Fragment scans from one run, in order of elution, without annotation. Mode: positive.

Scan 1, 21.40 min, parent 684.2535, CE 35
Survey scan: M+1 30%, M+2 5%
  191.781 | 8
  329.260 | 9
  330.059 | 10
  341.300 | 8
  354.999 | 11
  374.453 | 11
  432.974 | 9
  482.118 | 9
  486.966 | 100
  504.853 | 6
  520.776 | 7
  582.869 | 11
  602.900 | 6
  639.885 | 41

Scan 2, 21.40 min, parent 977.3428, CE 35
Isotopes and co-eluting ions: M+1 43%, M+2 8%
  527.236 | 30
  634.977 | 100
  940.303 | 79

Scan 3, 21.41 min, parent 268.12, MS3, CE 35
  212.062 | 100
  252.153 | 6

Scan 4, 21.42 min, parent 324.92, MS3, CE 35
  126.963 | 100
  162.844 | 95

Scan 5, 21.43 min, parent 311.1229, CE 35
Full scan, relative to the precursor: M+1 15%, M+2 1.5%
  136.965 | 5
  164.994 | 19
  166.036 | 18
  182.002 | 99
  182.993 | 100
  294.157 | 9
  295.087 | 11

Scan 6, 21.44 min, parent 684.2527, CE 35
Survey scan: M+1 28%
  325.296 | 12
  487.008 | 63
  503.909 | 15
  504.877 | 100
  540.730 | 11
  555.378 | 6
  638.163 | 11
  647.469 | 7

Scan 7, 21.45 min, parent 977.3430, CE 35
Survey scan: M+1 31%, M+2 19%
  680.741 | 100

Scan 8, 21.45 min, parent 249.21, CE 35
  172.954 | 100
  202.963 | 4
  231.083 | 19

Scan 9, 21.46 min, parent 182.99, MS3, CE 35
  137.029 | 16
  165.992 | 100

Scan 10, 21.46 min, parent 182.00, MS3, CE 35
  136.025 | 17
  164.967 | 100

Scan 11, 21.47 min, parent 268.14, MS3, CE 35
  212.053 | 100
  252.179 | 8

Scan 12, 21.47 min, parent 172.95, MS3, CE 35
  58.888 | 35
  99.911 | 100
  114.907 | 72
  116.242 | 87
  117.111 | 78
  127.379 | 78

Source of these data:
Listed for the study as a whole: food metagenome, blank sample
MS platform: LTQ-FT (Thermo Fisher Scientific)
This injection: food: Tofu; organism: food metagenome
Project: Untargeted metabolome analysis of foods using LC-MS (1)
